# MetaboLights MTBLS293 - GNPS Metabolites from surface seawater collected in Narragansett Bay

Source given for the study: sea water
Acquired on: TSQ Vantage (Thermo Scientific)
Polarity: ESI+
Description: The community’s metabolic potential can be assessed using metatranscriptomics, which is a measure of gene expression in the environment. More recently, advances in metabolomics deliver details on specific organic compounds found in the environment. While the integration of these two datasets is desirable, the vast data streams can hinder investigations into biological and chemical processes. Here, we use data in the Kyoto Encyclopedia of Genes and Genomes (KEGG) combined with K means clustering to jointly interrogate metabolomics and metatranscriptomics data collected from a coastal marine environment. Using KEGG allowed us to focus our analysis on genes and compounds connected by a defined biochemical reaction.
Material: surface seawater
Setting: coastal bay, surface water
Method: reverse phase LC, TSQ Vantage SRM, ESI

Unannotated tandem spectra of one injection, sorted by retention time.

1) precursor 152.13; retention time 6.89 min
| m/z | rel. int. |
|---|---|
| 89.0681 | 5 |
| 89.9331 | 12 |
| 104.9886 | 6 |
| 106.9764 | 13 |
| 107.9467 | 33 |
| 108.8545 | 9 |
| 109.9972 | 15 |
| 110.9498 | 33 |
| 111.9226 | 4 |
| 123.9289 | 8 |
| 125.0513 | 14 |
| 133.9468 | 27 |
| 134.9698 | 100 |
| 140.0718 | 48 |

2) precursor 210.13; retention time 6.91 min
| m/z | rel. int. |
|---|---|
| 137.1430 | 3 |
| 139.0593 | 3 |
| 151.1065 | 7 |
| 155.1341 | 3 |
| 164.2079 | 5 |
| 168.1153 | 7 |
| 168.9333 | 30 |
| 170.1543 | 3 |
| 182.8597 | 14 |
| 186.9241 | 7 |
| 191.9819 | 10 |
| 193.0592 | 100 |
| 193.9521 | 8 |
| 201.1200 | 2 |

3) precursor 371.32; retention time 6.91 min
| m/z | rel. int. |
|---|---|
| 128.9562 | 38 |
| 147.0009 | 15 |
| 215.1638 | 21 |
| 240.9126 | 36 |
| 258.1143 | 13 |
| 259.0299 | 45 |
| 260.0734 | 11 |
| 283.0838 | 16 |
| 324.8322 | 35 |
| 327.1129 | 67 |
| 332.6864 | 25 |
| 335.1052 | 47 |
| 353.1099 | 100 |
| 356.1013 | 14 |

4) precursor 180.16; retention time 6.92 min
| m/z | rel. int. |
|---|---|
| 58.8931 | 3 |
| 87.9523 | 4 |
| 89.9974 | 7 |
| 98.1290 | 10 |
| 108.9493 | 3 |
| 132.0561 | 5 |
| 134.0356 | 7 |
| 135.1205 | 6 |
| 138.8695 | 8 |
| 144.0672 | 3 |
| 152.0343 | 5 |
| 162.0746 | 27 |
| 162.9414 | 100 |
| 165.0947 | 3 |

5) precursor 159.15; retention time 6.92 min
| m/z | rel. int. |
|---|---|
| 77.0052 | 4 |
| 85.0376 | 7 |
| 96.9503 | 34 |
| 99.8923 | 9 |
| 102.0389 | 3 |
| 106.9021 | 5 |
| 113.9992 | 100 |
| 114.8708 | 14 |
| 115.8749 | 7 |
| 116.9828 | 12 |
| 117.8478 | 33 |
| 127.0299 | 5 |
| 131.0821 | 8 |
| 141.0795 | 20 |

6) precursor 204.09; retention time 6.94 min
| m/z | rel. int. |
|---|---|
| 116.1174 | 11 |
| 120.0118 | 5 |
| 126.0860 | 18 |
| 144.0572 | 12 |
| 157.9000 | 57 |
| 161.9744 | 23 |
| 162.9810 | 9 |
| 168.9134 | 6 |
| 170.9771 | 6 |
| 172.0331 | 18 |
| 176.1316 | 27 |
| 180.9585 | 8 |
| 185.9921 | 82 |
| 186.9901 | 100 |

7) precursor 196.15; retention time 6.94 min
| m/z | rel. int. |
|---|---|
| 94.9539 | 7 |
| 97.8788 | 8 |
| 137.1246 | 11 |
| 137.8875 | 10 |
| 149.9398 | 11 |
| 150.9846 | 7 |
| 152.9955 | 11 |
| 153.9600 | 35 |
| 154.9203 | 100 |
| 161.0491 | 87 |
| 168.1014 | 15 |
| 175.2222 | 22 |
| 178.1366 | 33 |
| 179.0190 | 96 |

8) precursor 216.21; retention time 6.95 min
| m/z | rel. int. |
|---|---|
| 87.0118 | 9 |
| 134.1602 | 9 |
| 169.9573 | 22 |
| 171.1921 | 26 |
| 173.8997 | 8 |
| 174.8883 | 100 |
| 180.0318 | 10 |
| 189.1075 | 9 |
| 190.8962 | 12 |
| 194.8330 | 15 |
| 198.2424 | 41 |
| 199.0329 | 49 |
| 204.1166 | 34 |
| 207.1207 | 20 |

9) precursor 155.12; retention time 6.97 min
| m/z | rel. int. |
|---|---|
| 72.9376 | 14 |
| 94.9536 | 2 |
| 108.9916 | 6 |
| 110.9357 | 4 |
| 112.0004 | 1 |
| 113.1098 | 3 |
| 113.9491 | 9 |
| 123.0485 | 4 |
| 127.0080 | 2 |
| 133.8222 | 1 |
| 136.9775 | 100 |
| 137.9000 | 2 |

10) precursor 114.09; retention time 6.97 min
| m/z | rel. int. |
|---|---|
| 68.0075 | 5 |
| 68.8823 | 21 |
| 70.9935 | 5 |
| 71.8958 | 4 |
| 72.9032 | 85 |
| 78.8968 | 66 |
| 83.9880 | 8 |
| 84.8977 | 2 |
| 92.9420 | 5 |
| 95.9099 | 100 |
| 96.9386 | 23 |

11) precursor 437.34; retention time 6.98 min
| m/z | rel. int. |
|---|---|
| 174.1532 | 6 |
| 198.9644 | 5 |
| 255.9072 | 9 |
| 279.3130 | 20 |
| 318.3916 | 8 |
| 373.4007 | 7 |
| 391.0705 | 38 |
| 391.9981 | 100 |
| 392.8922 | 11 |
| 393.7659 | 5 |
| 400.9496 | 5 |
| 415.5101 | 12 |
| 419.0500 | 5 |
| 428.2233 | 17 |

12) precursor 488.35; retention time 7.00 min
| m/z | rel. int. |
|---|---|
| 261.1182 | 24 |
| 320.3974 | 29 |
| 327.0634 | 34 |
| 329.1526 | 33 |
| 370.0858 | 25 |
| 375.0111 | 28 |
| 378.1460 | 22 |
| 422.1325 | 32 |
| 441.7911 | 23 |
| 443.3929 | 48 |
| 444.4298 | 26 |
| 470.3428 | 65 |
| 471.0122 | 47 |
| 479.4838 | 100 |

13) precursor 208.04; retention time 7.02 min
| m/z | rel. int. |
|---|---|
| 110.0712 | 15 |
| 125.9398 | 12 |
| 149.0344 | 10 |
| 152.0971 | 15 |
| 161.9686 | 34 |
| 165.1576 | 15 |
| 166.0508 | 30 |
| 166.9059 | 100 |
| 180.0176 | 36 |
| 184.9783 | 10 |
| 189.2073 | 20 |
| 190.1288 | 88 |
| 191.2020 | 45 |
| 197.1048 | 15 |

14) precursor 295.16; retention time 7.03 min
| m/z | rel. int. |
|---|---|
| 91.0416 | 2 |
| 118.0601 | 1 |
| 118.8528 | 4 |
| 120.9569 | 1 |
| 132.0330 | 1 |
| 135.9498 | 100 |
| 200.9405 | 2 |
| 241.0809 | 2 |
| 249.1248 | 15 |
| 250.1439 | 7 |
| 254.0269 | 3 |
| 276.9814 | 11 |
| 278.0217 | 30 |
| 287.1884 | 1 |

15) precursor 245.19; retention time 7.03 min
| m/z | rel. int. |
|---|---|
| 85.9492 | 100 |
| 113.0539 | 2 |
| 131.9629 | 27 |
| 167.1424 | 2 |
| 181.1064 | 2 |
| 184.9056 | 1 |
| 187.0545 | 12 |
| 199.0558 | 80 |
| 200.2490 | 1 |
| 201.0767 | 2 |
| 203.8740 | 2 |
| 213.0228 | 5 |
| 216.9172 | 1 |
| 226.9505 | 36 |

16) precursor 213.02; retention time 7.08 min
| m/z | rel. int. |
|---|---|
| 68.9804 | 6 |
| 87.9721 | 22 |
| 119.1204 | 6 |
| 127.0719 | 6 |
| 149.0104 | 7 |
| 163.1993 | 12 |
| 166.9452 | 93 |
| 168.1932 | 9 |
| 170.0359 | 28 |
| 171.9979 | 18 |
| 177.1301 | 21 |
| 181.0269 | 10 |
| 194.2155 | 5 |
| 195.0633 | 100 |

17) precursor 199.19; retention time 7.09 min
| m/z | rel. int. |
|---|---|
| 84.0113 | 6 |
| 93.9512 | 5 |
| 95.0977 | 6 |
| 96.0085 | 7 |
| 96.9929 | 7 |
| 97.9623 | 5 |
| 111.0579 | 9 |
| 138.9716 | 6 |
| 156.0939 | 5 |
| 157.8748 | 100 |
| 160.9218 | 5 |
| 163.0439 | 6 |
| 181.1653 | 31 |
| 190.0227 | 13 |

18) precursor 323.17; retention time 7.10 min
| m/z | rel. int. |
|---|---|
| 111.0179 | 71 |
| 125.1032 | 36 |
| 130.9585 | 51 |
| 154.9113 | 74 |
| 173.0276 | 30 |
| 186.9454 | 61 |
| 199.0914 | 100 |
| 216.9762 | 42 |
| 235.1166 | 54 |
| 261.0600 | 66 |
| 276.9642 | 50 |
| 279.2314 | 86 |
| 287.0471 | 48 |
| 305.0936 | 62 |

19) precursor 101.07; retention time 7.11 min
| m/z | rel. int. |
|---|---|
| 54.9537 | 15 |
| 56.0000 | 3 |
| 56.9598 | 10 |
| 57.9817 | 31 |
| 58.9564 | 100 |
| 72.9722 | 49 |
| 82.9640 | 84 |
| 83.9843 | 20 |

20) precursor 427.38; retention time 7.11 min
| m/z | rel. int. |
|---|---|
| 129.0792 | 22 |
| 249.0427 | 5 |
| 269.0897 | 100 |
| 277.1969 | 5 |
| 287.0555 | 47 |
| 353.2180 | 5 |
| 374.1549 | 4 |
| 381.1085 | 11 |
| 382.1474 | 4 |
| 391.0781 | 16 |
| 409.9162 | 6 |
| 414.5013 | 4 |
| 418.2283 | 6 |
| 418.9084 | 5 |

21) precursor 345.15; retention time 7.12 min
| m/z | rel. int. |
|---|---|
| 173.1612 | 25 |
| 200.1531 | 9 |
| 200.9911 | 32 |
| 214.1964 | 47 |
| 227.1223 | 8 |
| 228.0990 | 100 |
| 232.2314 | 18 |
| 242.1805 | 11 |
| 273.1945 | 10 |
| 276.7675 | 10 |
| 299.0222 | 25 |
| 326.9550 | 70 |
| 328.1718 | 73 |
| 335.8204 | 28 |

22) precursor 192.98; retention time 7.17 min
| m/z | rel. int. |
|---|---|
| 58.9234 | 1 |
| 86.9219 | 4 |
| 117.0457 | 3 |
| 119.0973 | 7 |
| 133.1028 | 1 |
| 134.9336 | 1 |
| 146.9590 | 7 |
| 149.1049 | 2 |
| 151.0494 | 3 |
| 151.8699 | 100 |
| 156.1011 | 2 |
| 165.0687 | 4 |
| 174.0457 | 12 |
| 174.9802 | 15 |

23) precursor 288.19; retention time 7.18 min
| m/z | rel. int. |
|---|---|
| 128.9777 | 31 |
| 131.9851 | 18 |
| 136.9453 | 1 |
| 156.9570 | 100 |
| 171.0408 | 6 |
| 181.9893 | 1 |
| 185.0029 | 1 |
| 198.0081 | 7 |
| 242.1299 | 3 |
| 243.1671 | 7 |
| 247.0569 | 4 |
| 270.0710 | 15 |
| 271.0777 | 4 |
| 279.1163 | 1 |

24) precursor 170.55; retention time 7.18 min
| m/z | rel. int. |
|---|---|
| 71.8952 | 11 |
| 88.9600 | 100 |
| 111.0006 | 4 |
| 112.0485 | 3 |
| 123.9701 | 1 |
| 128.0910 | 2 |
| 128.8346 | 3 |
| 130.1530 | 2 |
| 132.8452 | 2 |
| 142.0455 | 7 |
| 148.8999 | 2 |
| 149.9947 | 2 |
| 151.8838 | 13 |
| 153.0971 | 11 |

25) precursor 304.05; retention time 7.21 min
| m/z | rel. int. |
|---|---|
| 172.1733 | 20 |
| 185.0413 | 21 |
| 192.0330 | 26 |
| 227.1110 | 27 |
| 241.0452 | 33 |
| 243.2821 | 20 |
| 258.9270 | 19 |
| 262.8074 | 44 |
| 271.7270 | 14 |
| 276.1310 | 38 |
| 280.8324 | 19 |
| 285.8850 | 97 |
| 287.1749 | 42 |
| 294.9833 | 100 |

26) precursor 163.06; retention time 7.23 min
| m/z | rel. int. |
|---|---|
| 72.9339 | 3 |
| 90.9743 | 11 |
| 98.9077 | 4 |
| 106.9702 | 9 |
| 115.0030 | 3 |
| 116.9008 | 73 |
| 119.0314 | 3 |
| 119.9105 | 6 |
| 120.8542 | 100 |
| 122.0027 | 9 |
| 126.9307 | 3 |
| 138.9117 | 3 |
| 145.0726 | 4 |
| 145.9737 | 3 |

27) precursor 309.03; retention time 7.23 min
| m/z | rel. int. |
|---|---|
| 175.1197 | 16 |
| 229.1304 | 21 |
| 233.1406 | 27 |
| 235.1877 | 31 |
| 240.1065 | 26 |
| 249.1702 | 16 |
| 260.9179 | 12 |
| 262.9940 | 100 |
| 267.7466 | 72 |
| 270.7928 | 21 |
| 279.1764 | 26 |
| 291.1719 | 76 |
| 299.6795 | 33 |
| 300.2395 | 40 |

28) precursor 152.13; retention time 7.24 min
| m/z | rel. int. |
|---|---|
| 89.0304 | 5 |
| 107.0046 | 11 |
| 107.8559 | 31 |
| 108.9501 | 2 |
| 109.9971 | 10 |
| 110.9949 | 13 |
| 112.1170 | 1 |
| 124.0004 | 6 |
| 124.9898 | 2 |
| 126.0606 | 2 |
| 130.9484 | 10 |
| 133.9360 | 32 |
| 134.9881 | 100 |

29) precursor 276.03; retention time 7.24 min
| m/z | rel. int. |
|---|---|
| 194.0888 | 21 |
| 195.0063 | 13 |
| 209.0677 | 7 |
| 212.9879 | 11 |
| 216.9903 | 13 |
| 233.2346 | 24 |
| 234.2181 | 55 |
| 235.0543 | 100 |
| 240.2755 | 7 |
| 241.1196 | 30 |
| 244.1747 | 9 |
| 257.7305 | 48 |
| 259.0548 | 55 |
| 260.7265 | 12 |

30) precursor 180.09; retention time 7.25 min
| m/z | rel. int. |
|---|---|
| 78.9292 | 7 |
| 88.0224 | 14 |
| 89.9834 | 10 |
| 94.0685 | 8 |
| 110.0549 | 14 |
| 121.0422 | 18 |
| 135.0039 | 8 |
| 136.1025 | 18 |
| 137.0720 | 6 |
| 138.9556 | 12 |
| 144.8373 | 8 |
| 150.0652 | 11 |
| 158.9819 | 10 |
| 162.9973 | 100 |
